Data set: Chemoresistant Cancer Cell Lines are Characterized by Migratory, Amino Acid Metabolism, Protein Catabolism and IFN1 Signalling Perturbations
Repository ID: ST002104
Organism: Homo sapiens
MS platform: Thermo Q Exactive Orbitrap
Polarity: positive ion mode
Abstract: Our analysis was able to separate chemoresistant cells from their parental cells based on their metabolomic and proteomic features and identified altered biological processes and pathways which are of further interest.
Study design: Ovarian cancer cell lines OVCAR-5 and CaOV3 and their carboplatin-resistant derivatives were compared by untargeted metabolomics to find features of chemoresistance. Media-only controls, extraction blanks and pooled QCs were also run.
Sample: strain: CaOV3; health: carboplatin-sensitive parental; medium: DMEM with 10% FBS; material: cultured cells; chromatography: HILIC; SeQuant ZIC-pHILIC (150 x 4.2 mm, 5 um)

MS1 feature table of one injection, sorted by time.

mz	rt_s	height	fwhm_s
818.6048	192	5.3e6	25
754.5357	192	4.7e6	21
450.3796	192	2.3e6	19
226.1802	192	2.0e6	23
712.5868	192	1.5e6	6
463.3794	192	1.3e6	12
424.3062	192	1.3e6	6
374.3263	192	1.2e6	9
644.4948	192	9.6e5	8
744.5465	193	4.8e6	21
381.2976	193	4.1e6	17
751.5471	193	3.2e6	11
532.3852	193	1.9e6	25
688.5248	193	1.9e6	25
777.5795	193	1.8e6	13
90.0665	193	1.7e6	10
424.3631	193	1.7e6	10
620.4368	193	1.5e6	14
576.4105	193	1.4e6	14
89.6187	193	1.3e6	13
146.9739	193	1.3e6	8
702.5048	194	4.4e6	13
766.5734	194	4.0e6	24
87.5114	194	3.5e6	9
860.6136	194	2.3e6	22
664.5211	194	1.7e6	5
87.2874	194	1.6e6	27
359.3155	195	5.9e6	20
790.5700	195	3.2e6	13
755.5391	195	2.8e6	18
341.3053	195	2.4e6	11
781.5554	196	6.1e6	17
776.5740	196	3.3e6	18
512.4159	196	1.7e6	12
821.6239	196	1.5e6	14
761.5144	196	1.3e6	7
87.0634	196	1.2e6	18
793.5947	197	5.9e6	26
771.6098	197	3.7e6	6
87.1761	197	3.3e6	20
798.5990	197	3.0e6	23
725.5302	197	1.6e6	33
861.6160	197	1.5e6	18
768.5883	198	5.9e6	19
354.3368	198	2.0e6	27
600.4677	198	1.1e6	14
90.2904	198	1.1e6	17
768.5987	199	6.0e6	7
742.5737	199	4.8e6	25
747.5691	199	4.6e6	23
336.3264	199	2.6e6	26
488.3587	199	1.6e6	13
715.5476	199	1.4e6	14
190.1442	199	1.1e6	23
87.6228	199	1.0e6	23
795.6102	200	6.3e6	27
377.2624	200	6.2e6	23
690.5438	200	4.0e6	35
87.5114	200	3.8e6	4
820.6166	200	3.0e6	21
316.2849	200	1.8e6	13
717.5628	201	3.9e6	26
771.6150	201	3.4e6	10
357.3000	201	2.2e6	27
90.0664	201	1.6e6	5
787.5263	201	1.5e6	16
676.5432	201	3.4e6	25
299.2581	201	2.3e6	21
720.5546	201	2.3e6	14
184.0671	201	1.2e6	15
355.2841	202	4.1e6	24
422.3476	202	2.8e6	23
714.5445	202	2.5e6	47
743.5792	202	2.1e6	31
409.1794	202	2.0e6	10
444.3332	202	1.3e6	19
87.5115	203	3.6e6	8
286.2377	203	2.2e6	18
375.3104	203	2.2e6	20
400.3052	203	1.3e6	7
748.6144	203	1.2e6	5
183.1368	203	1.0e6	16
353.2665	204	4.2e6	27
391.3242	204	3.4e6	19
708.5442	204	3.1e6	35
691.5426	204	2.2e6	25
506.4197	204	1.7e6	21
271.2269	204	1.3e6	8
149.1326	204	1.2e6	6
675.5432	205	6.4e6	22
769.5970	205	3.5e6	23
692.5582	205	2.5e6	37
167.0341	205	2.3e6	11
736.5723	205	2.1e6	36
362.2901	205	1.9e6	22
129.8396	205	9.4e5	8
510.4525	206	6.3e6	31
373.2946	206	4.1e6	24
392.3365	206	1.7e6	17
378.2651	206	1.3e6	20
768.5369	207	5.1e6	12
752.5557	207	1.8e6	16
96.8268	207	1.7e6	11
327.2529	207	1.3e6	7
86.9519	207	1.2e6	14
801.6165	208	2.1e6	36
729.5870	208	1.4e6	14
385.2950	208	1.3e6	9
761.5140	209	1.5e6	13
167.1431	209	1.5e6	14
246.1520	209	1.3e6	7
131.8973	209	1.1e6	5
796.6231	210	7.3e6	43
482.4204	210	7.2e6	35
331.2843	210	6.3e6	48
720.5846	210	3.2e6	15
371.3058	210	1.8e6	10
184.0745	210	1.6e6	52
481.4087	210	1.4e6	5
310.3105	210	9.7e5	8
768.5272	211	5.3e6	10
664.5264	211	2.3e6	26
693.5622	211	1.4e6	10
767.5799	211	1.2e6	17
341.3050	211	1.2e6	11
838.6295	211	5.7e6	50
478.3891	211	3.3e6	30
705.5817	211	2.6e6	54
347.2796	211	1.3e6	5
354.2689	211	1.2e6	7
269.2106	211	1.0e6	7
658.5428	212	7.3e6	32
747.6095	212	6.8e6	29
735.5683	212	6.5e6	52
768.5907	212	4.8e6	16
763.5939	213	6.4e6	71
745.5998	213	6.0e6	42
480.4050	213	3.6e6	18
769.5388	213	2.5e6	25
94.2541	213	9.6e5	5
798.6357	214	2.2e6	10
476.3742	214	1.4e6	7
1063.7025	215	1.5e6	4
315.1745	215	1.3e6	7
719.5815	216	6.7e6	54
753.4320	216	4.4e6	6
800.6149	216	2.8e6	39
657.5461	216	1.9e6	27
614.5707	216	1.8e6	11
508.4356	217	2.0e6	31
729.5884	217	1.3e6	7
91.7822	218	3.2e6	10
447.3106	218	2.1e6	19
630.5112	218	2.1e6	28
91.0516	218	2.0e6	32
264.2533	218	1.6e6	21
304.1580	218	1.3e6	7
389.1143	219	6.8e6	13
733.2575	219	5.7e6	8
508.3761	219	2.0e6	33
158.0813	219	1.5e6	16
92.0583	219	1.3e6	26
127.8205	219	1.0e6	10
367.0704	220	2.4e6	10
98.7708	220	1.7e6	14
331.2051	220	2.5e6	13
440.3735	221	6.2e6	33
217.1800	221	2.7e6	16
163.0754	221	1.9e6	13
614.5713	221	1.5e6	29
90.2905	221	1.1e6	44
272.1856	222	4.2e6	9
313.2741	222	2.2e6	36
734.2603	222	2.1e6	8
517.3314	222	2.1e6	11
255.1592	222	2.0e6	10
315.1748	222	1.4e6	24
184.0671	222	1.2e6	18
414.7805	222	1.2e6	13
331.2488	222	9.5e5	5
523.3596	223	7.1e6	27
239.1278	223	3.6e6	12
748.6126	223	2.0e6	16
442.3874	223	1.4e6	9
450.3572	224	3.3e6	27
659.5462	224	3.0e6	24
753.4084	224	2.3e6	46
441.3767	224	2.2e6	35
236.9165	224	2.1e6	25
570.3560	224	1.2e6	10
414.3577	225	5.2e6	32
85.0290	225	3.6e6	33
288.2535	225	3.4e6	34
85.0261	225	3.1e6	35
133.0860	225	2.3e6	10
572.4703	225	1.6e6	17
272.1314	225	1.5e6	9
87.6232	225	1.2e6	35
568.3410	225	1.0e6	7
480.3097	226	2.5e6	24
